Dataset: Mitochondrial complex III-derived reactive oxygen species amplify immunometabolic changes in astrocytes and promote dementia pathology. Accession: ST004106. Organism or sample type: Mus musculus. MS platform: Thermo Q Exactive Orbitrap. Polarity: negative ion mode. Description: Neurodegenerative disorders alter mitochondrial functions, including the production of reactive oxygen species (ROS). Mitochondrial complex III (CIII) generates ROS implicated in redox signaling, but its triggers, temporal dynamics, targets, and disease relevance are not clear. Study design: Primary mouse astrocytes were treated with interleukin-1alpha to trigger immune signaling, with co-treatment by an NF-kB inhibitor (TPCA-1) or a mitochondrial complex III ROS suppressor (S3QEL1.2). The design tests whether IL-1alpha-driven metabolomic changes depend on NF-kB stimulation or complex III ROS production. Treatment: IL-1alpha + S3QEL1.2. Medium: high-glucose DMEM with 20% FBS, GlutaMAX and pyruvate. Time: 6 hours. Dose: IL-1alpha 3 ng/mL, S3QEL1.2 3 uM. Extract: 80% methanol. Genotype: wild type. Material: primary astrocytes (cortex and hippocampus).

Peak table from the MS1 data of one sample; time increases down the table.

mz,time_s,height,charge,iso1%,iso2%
547.261,113,5.0e4,-,-,-
793.544,113,4.7e4,-,-,-
808.513,113,4.5e4,-,-,-
379.252,113,3.2e4,-,-,-
133.041,113,2.6e4,-,-,-
458.239,114,1.8e5,1,24,-
393.228,114,1.3e5,-,-,-
467.265,114,1.1e5,-,-,-
326.187,114,8.7e4,-,-,-
887.556,114,6.0e4,-,-,-
291.233,114,5.9e4,-,-,-
764.549,114,4.6e4,-,-,-
489.343,114,4.5e4,-,-,-
471.259,114,3.9e4,-,-,-
787.596,114,3.6e4,-,-,-
321.174,114,3.6e4,-,-,-
197.057,114,3.4e4,-,-,-
309.280,115,2.9e5,1,22,-
411.239,115,1.5e5,1,28,-
762.584,115,1.1e5,-,-,-
274.124,115,1.1e5,-,-,-
341.269,115,8.1e4,-,-,-
759.565,115,8.0e4,1,33,-
789.548,115,7.9e4,-,-,-
266.119,115,6.0e4,-,-,-
763.559,115,4.8e4,-,-,-
317.250,115,4.1e4,-,-,-
503.242,115,4.0e4,-,-,-
295.093,115,3.8e4,-,-,-
211.134,117,1.6e5,-,-,-
339.209,117,8.0e4,-,-,-
278.220,117,6.5e4,-,-,-
293.249,117,5.2e4,-,-,-
298.156,117,4.9e4,-,-,-
363.209,117,4.2e4,-,-,-
388.253,117,3.6e4,-,-,-
546.165,117,3.3e4,-,-,-
70.314,117,3.1e4,-,-,-
733.549,117,2.9e4,-,-,-
295.264,118,1.4e5,-,-,-
447.215,118,1.1e5,-,-,-
298.247,118,9.7e4,-,-,-
354.247,118,7.0e4,-,-,-
319.241,118,6.8e4,-,-,-
544.167,118,6.6e4,-,-,-
223.028,118,5.9e4,-,-,-
317.225,118,5.7e4,-,-,-
283.277,118,5.1e4,-,-,-
291.209,118,3.9e4,-,-,-
307.145,119,2.3e5,1,21,-
259.111,119,1.9e5,2,26,-
351.221,119,6.1e4,-,-,-
337.236,119,5.3e4,-,-,-
239.067,119,4.0e4,-,-,-
199.134,119,3.8e4,-,-,-
365.267,119,3.5e4,-,-,-
394.231,119,3.4e4,-,-,-
122.036,119,3.0e4,-,-,-
277.217,120,3.2e5,-,-,-
141.056,120,5.7e4,-,-,-
250.189,120,5.3e4,-,-,-
142.026,120,3.7e4,-,-,-
281.078,120,3.7e4,-,-,-
283.228,120,3.5e4,-,-,-
166.014,120,3.4e4,-,-,-
477.247,120,3.0e4,-,-,-
156.912,121,2.1e5,-,-,-
195.139,121,1.3e5,-,-,-
255.244,121,1.1e5,-,-,-
319.228,121,8.9e4,-,-,-
144.965,121,8.7e4,-,-,-
353.049,121,8.2e4,-,-,-
112.922,121,6.5e4,-,-,-
294.065,121,6.4e4,-,-,-
127.003,121,5.8e4,-,-,-
149.036,121,4.0e4,-,-,-
94.990,121,3.7e4,-,-,-
267.062,121,3.3e4,-,-,-
223.134,121,3.1e4,-,-,-
269.212,122,3.3e5,1,21,-
295.069,122,1.1e5,-,-,-
141.019,122,9.9e4,-,-,-
447.134,122,9.8e4,-,-,-
243.196,122,5.1e4,-,-,-
349.186,122,4.0e4,-,-,-
307.155,122,3.6e4,-,-,-
255.124,122,3.5e4,-,-,-
399.220,122,3.4e4,-,-,-
463.210,122,3.3e4,-,-,-
277.181,124,3.2e5,1,19,-
249.186,124,2.9e5,-,-,-
299.259,124,2.5e5,1,22,-
225.186,124,2.2e5,-,-,-
295.227,124,1.3e5,-,-,-
112.015,124,1.1e5,-,-,-
311.223,124,9.4e4,-,-,-
279.160,124,7.2e4,-,-,-
548.108,124,6.1e4,-,-,-
247.170,124,5.8e4,-,-,-
293.212,124,5.4e4,-,-,-
225.062,124,5.3e4,-,-,-
235.170,124,4.4e4,-,-,-
154.062,124,4.0e4,-,-,-
163.015,124,3.5e4,-,-,-
163.051,124,2.8e4,-,-,-
339.181,125,2.1e5,1,14,-
277.144,125,1.1e5,-,-,-
375.158,125,9.6e4,-,-,-
127.003,125,5.6e4,-,-,-
173.025,125,5.1e4,-,-,-
299.201,125,3.8e4,-,-,-
399.202,125,3.7e4,-,-,-
145.025,125,2.9e4,-,-,-
116.934,125,2.6e4,-,-,-
213.186,126,2.5e5,1,17,-
236.096,126,6.4e4,-,-,-
602.346,126,6.3e4,-,-,-
215.038,126,5.1e4,-,-,-
351.127,126,4.2e4,-,-,-
272.231,126,4.1e4,-,-,-
520.123,126,3.0e4,-,-,-
192.067,126,2.9e4,-,-,-
255.197,127,4.4e4,-,-,-
221.155,127,3.8e4,-,-,-
528.309,127,3.7e4,-,-,-
226.189,127,3.3e4,-,-,-
604.362,127,3.2e4,-,-,-
171.005,127,2.6e4,-,-,-
335.223,127,2.5e4,-,-,-
582.378,129,3.2e5,1,33,9
581.365,129,1.1e5,-,-,-
241.181,129,1.1e5,-,-,-
270.207,129,7.6e4,-,-,-
283.191,129,6.5e4,-,-,-
279.196,129,5.5e4,-,-,-
484.364,129,5.0e4,-,-,-
239.165,129,4.1e4,-,-,-
365.138,129,4.0e4,-,-,-
558.333,129,3.6e4,-,-,-
377.155,129,3.2e4,-,-,-
271.228,130,2.3e5,-,-,-
309.171,130,1.0e5,-,-,-
329.152,130,8.0e4,-,-,-
259.137,130,7.2e4,-,-,-
492.346,130,6.1e4,-,-,-
538.351,130,5.6e4,-,-,-
269.139,130,5.4e4,-,-,-
584.356,130,4.8e4,-,-,-
241.108,130,4.7e4,-,-,-
458.349,130,4.1e4,-,-,-
217.181,130,3.6e4,-,-,-
526.293,130,2.9e4,-,-,-
483.298,130,2.9e4,-,-,-
197.155,131,6.2e4,-,-,-
566.382,131,3.7e4,-,-,-
243.160,131,3.3e4,-,-,-
265.181,131,2.8e4,-,-,-
580.362,132,2.9e5,-,-,-
313.238,132,7.0e4,-,-,-
417.213,132,5.5e4,-,-,-
578.346,132,4.6e4,-,-,-
179.046,132,3.3e4,-,-,-
568.362,132,3.0e4,-,-,-
603.349,132,2.4e4,-,-,-
185.154,134,2.1e5,1,13,-
552.330,134,9.4e4,1,31,-
482.294,134,8.4e4,-,-,-
464.314,134,7.9e4,-,-,-
215.165,134,7.6e4,-,-,-
556.324,134,7.6e4,1,29,-
524.278,134,4.4e4,-,-,-
227.165,134,4.0e4,-,-,-
249.149,134,3.9e4,-,-,-
165.067,134,3.2e4,-,-,-
181.054,134,2.8e4,-,-,-
244.137,134,2.5e4,-,-,-
441.104,135,1.3e5,1,25,35
462.299,135,8.0e4,-,-,-
566.346,135,2.6e4,-,-,-
236.056,135,2.6e4,-,-,-
137.940,135,2.4e4,-,-,-
230.997,136,2.8e5,1,10,-
367.064,136,2.1e5,1,24,-
315.254,136,8.7e4,-,-,-
401.087,136,4.1e4,-,-,-
385.075,136,2.9e4,-,-,-
183.139,136,2.8e4,-,-,-
122.025,137,3.7e5,-,-,-
500.278,137,7.5e4,-,-,-
530.301,137,5.0e4,-,-,-
540.331,137,3.5e4,-,-,-
239.092,137,3.2e4,-,-,-
436.283,139,8.4e4,1,30,-
480.310,139,4.4e4,-,-,-
213.150,140,1.7e5,-,-,-
478.294,140,6.1e4,1,28,-
293.645,140,3.6e4,-,-,-
169.834,140,3.4e4,-,-,-
215.129,140,2.6e4,-,-,-
153.056,140,2.4e4,-,-,-
